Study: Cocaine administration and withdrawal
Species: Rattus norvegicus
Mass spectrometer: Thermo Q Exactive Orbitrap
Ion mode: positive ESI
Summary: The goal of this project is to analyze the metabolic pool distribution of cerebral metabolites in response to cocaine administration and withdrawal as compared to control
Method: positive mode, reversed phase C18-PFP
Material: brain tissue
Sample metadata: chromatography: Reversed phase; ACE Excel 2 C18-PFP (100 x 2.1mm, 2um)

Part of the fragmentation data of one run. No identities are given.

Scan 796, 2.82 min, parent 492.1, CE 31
156.2;9
165.1;13
242.1;11
259.1;37
260.1;6
276.1;100
277.2;16
430.5;5
449.3;6
450.7;8
479.0;8
482.8;6
483.4;34

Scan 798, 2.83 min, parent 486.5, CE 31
165.1;23
242.1;10
259.1;45
276.1;100
277.2;21
305.3;6
415.9;4
418.7;6
432.3;6
438.1;6
440.4;8
441.5;6
445.2;4
449.9;9
463.4;5
467.6;17
468.7;5
477.5;21
478.2;4

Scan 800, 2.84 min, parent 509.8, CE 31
177.2;23
205.0;22
333.2;15
449.3;6
454.4;100
458.8;80
493.1;6
495.7;6
501.0;11

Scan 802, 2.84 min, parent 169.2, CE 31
150.2;33
151.1;100

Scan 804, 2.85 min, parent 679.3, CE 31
205.0;4
333.0;5
549.8;5
550.4;4
562.5;4
568.7;26
599.3;13
600.0;8
605.1;14
605.7;100
611.4;17
633.4;8
667.7;19

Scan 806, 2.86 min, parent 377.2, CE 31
243.1;100
244.1;13
359.1;17

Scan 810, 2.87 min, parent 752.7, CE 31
377.3;22
439.2;9
559.0;15
585.7;14
593.1;11
645.1;15
647.5;11
666.7;11
669.8;31
679.2;13
683.9;13
691.1;12
693.9;16
705.7;22
709.8;10
715.6;11
717.6;35
718.4;16
720.3;34
724.9;9
726.1;12
729.4;18
733.2;18
734.3;27
735.4;13
736.2;31
739.5;100
744.5;15

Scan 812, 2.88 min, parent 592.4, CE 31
217.1;8
245.0;16
416.2;6
483.7;5
527.0;11
531.4;18
546.2;4
553.2;6
559.4;100
563.3;8
579.2;32
583.5;34

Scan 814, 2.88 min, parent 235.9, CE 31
86.2;9
104.1;7
178.2;6
179.2;17
189.1;6
190.2;4
191.1;4
192.2;4
193.2;5
201.2;100
204.9;57
207.0;24
208.2;4
217.2;13
218.3;33
219.1;30
223.1;24

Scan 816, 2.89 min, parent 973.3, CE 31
899.8;15
919.2;11
920.4;19
923.3;13
925.4;13
927.7;10
928.9;33
930.6;12
932.0;17
932.6;31
933.3;18
934.2;9
936.4;12
937.6;10
938.7;14
939.8;19
943.1;30
944.0;27
945.0;10
946.9;100
950.3;30
956.4;11
957.4;14
958.6;12
960.1;32
960.8;10
961.8;18
962.5;13

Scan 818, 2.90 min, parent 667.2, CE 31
205.0;6
333.1;5
531.4;11
556.3;21
568.2;4
587.3;5
588.2;4
593.1;100
593.9;15
599.0;13
618.2;18
619.1;8
641.9;26
655.3;13
656.4;8

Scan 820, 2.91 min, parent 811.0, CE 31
710.6;11
729.4;15
764.7;13
768.5;13
771.3;11
772.4;14
774.5;20
776.7;23
777.6;28
778.9;11
780.2;17
781.5;13
783.5;17
786.2;72
788.9;100
789.6;49
790.7;20
791.6;15
792.3;12
793.0;17
794.0;20
795.4;11
797.5;31
798.7;13
799.6;52
800.4;29
801.3;11
802.1;22

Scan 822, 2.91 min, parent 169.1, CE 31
150.2;46
151.1;100

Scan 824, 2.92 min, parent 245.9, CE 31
199.2;10
200.0;100
228.9;7

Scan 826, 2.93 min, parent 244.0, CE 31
198.0;100
199.0;6
226.9;10

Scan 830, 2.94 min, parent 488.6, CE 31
198.0;18
200.0;16
244.0;100
245.1;16
246.1;76
304.1;5
470.1;4

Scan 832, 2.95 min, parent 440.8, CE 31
151.2;18
179.1;8
196.1;11
197.1;72
244.0;100
245.0;9
246.0;6

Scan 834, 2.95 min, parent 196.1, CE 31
150.1;7
164.0;11
177.2;6
178.1;100

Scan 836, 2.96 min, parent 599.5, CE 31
217.2;8
245.1;18
416.2;6
493.3;9
533.9;6
538.4;30
546.3;4
562.3;5
563.1;13
568.7;100
586.1;28
590.4;38

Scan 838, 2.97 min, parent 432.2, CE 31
415.2;100

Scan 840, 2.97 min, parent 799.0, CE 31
416.2;8
546.1;12
550.1;11
563.2;14
606.3;10
673.4;14
674.3;14
675.3;11
691.2;19
711.3;18
717.0;17
717.8;43
739.2;21
747.1;11
752.7;15
753.5;21
754.5;21
755.1;12
760.3;23
761.0;9
763.9;8
772.1;9
774.7;11
780.9;9
781.6;8
783.5;10
784.1;8
787.2;100

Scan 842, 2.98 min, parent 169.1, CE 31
150.1;48
151.1;100

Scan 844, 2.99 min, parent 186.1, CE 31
110.1;76
111.1;5
123.2;23
126.1;7
139.1;13
140.2;21
143.1;6
149.1;6
151.1;10
153.4;6
154.1;7
155.1;4
157.1;17
158.1;6
167.1;100
168.2;47
169.0;99
170.0;25

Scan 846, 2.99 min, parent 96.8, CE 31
55.1;60
68.4;13
69.2;97
79.1;100
97.1;8

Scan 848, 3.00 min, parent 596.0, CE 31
217.1;12
245.0;19
416.1;7
488.6;10
528.2;5
530.6;7
535.0;25
546.1;6
557.8;10
558.5;5
562.9;12
564.1;100
566.7;5
568.6;25
571.7;4
582.7;35
586.0;6
587.0;46

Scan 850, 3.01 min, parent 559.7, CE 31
259.0;7
276.1;21
501.5;10
525.3;8
534.5;100

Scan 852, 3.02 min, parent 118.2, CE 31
72.1;100

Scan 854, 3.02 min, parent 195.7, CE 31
151.1;4
163.9;100
167.1;5
177.1;12
178.1;13

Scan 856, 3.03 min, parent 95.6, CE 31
67.1;100
68.1;27
77.3;9
79.2;7
83.1;11

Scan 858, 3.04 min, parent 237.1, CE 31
178.1;21
195.0;100
196.1;9
220.1;24

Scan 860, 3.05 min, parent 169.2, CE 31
150.1;51
151.1;100

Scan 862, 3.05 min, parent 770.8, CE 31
600.0;4
608.4;10
649.4;4
664.4;4
684.3;5
693.4;45
694.3;7
699.4;6
717.2;30
719.9;4
720.8;5
724.3;11
726.5;100

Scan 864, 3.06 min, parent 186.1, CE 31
95.1;4
109.2;4
110.2;83
111.1;6
116.1;5
120.1;5
123.1;17
125.0;5
126.1;9
139.1;14
140.2;15
143.1;7
149.1;12
151.1;12
153.0;8
154.1;6
157.1;13
158.1;6
167.1;100
168.2;45
169.1;86
170.1;21

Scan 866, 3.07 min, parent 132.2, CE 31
86.1;100

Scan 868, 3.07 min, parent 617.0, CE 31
304.8;100
395.3;7
569.5;9
576.1;4
585.5;6
586.7;7
590.5;5
591.6;29
592.6;5
594.0;6
607.8;8
608.4;75
609.4;13

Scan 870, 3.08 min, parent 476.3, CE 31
459.2;100

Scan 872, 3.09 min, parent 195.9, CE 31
149.2;4
164.0;100
177.1;13
178.1;11

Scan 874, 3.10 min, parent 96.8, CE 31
55.2;45
67.1;12
69.1;82
79.1;100

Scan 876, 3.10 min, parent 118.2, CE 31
72.1;100

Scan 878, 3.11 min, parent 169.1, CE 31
141.1;5
150.1;57
151.1;100

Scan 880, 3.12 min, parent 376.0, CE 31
358.1;100

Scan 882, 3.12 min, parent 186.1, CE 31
110.0;100
111.1;11
123.2;15
126.1;8
138.1;5
139.1;22
140.1;10
141.0;8
143.0;7
149.2;8
151.2;7
153.1;11
154.1;9
155.1;5
157.1;19
158.3;8
167.1;95
168.2;48
169.0;58
170.1;23

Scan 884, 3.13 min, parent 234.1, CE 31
217.1;100

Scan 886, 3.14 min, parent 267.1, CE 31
208.1;26
225.1;100
249.1;26
250.0;18

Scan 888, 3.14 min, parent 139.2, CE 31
83.1;9
107.0;6
110.4;10
111.2;54
112.2;6
121.2;100
139.1;64

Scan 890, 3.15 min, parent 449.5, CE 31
267.3;9
311.1;31
312.2;70
313.3;40
328.2;10
345.4;13
361.6;14
362.3;11
386.9;9
389.2;27
390.4;13
391.3;17
403.1;20
404.1;39
416.6;15
417.8;30
419.7;13
420.6;16
421.3;14
426.2;12
427.5;16
429.4;13
430.3;27
431.2;61
432.2;100
433.1;19
434.9;11
445.9;15

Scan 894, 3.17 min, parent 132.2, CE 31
86.1;100

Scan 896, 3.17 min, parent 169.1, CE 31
150.1;62
151.1;100

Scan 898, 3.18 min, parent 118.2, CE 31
72.1;100

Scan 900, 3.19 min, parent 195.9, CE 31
163.9;100
177.0;6
178.1;7

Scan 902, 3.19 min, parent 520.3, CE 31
503.2;100
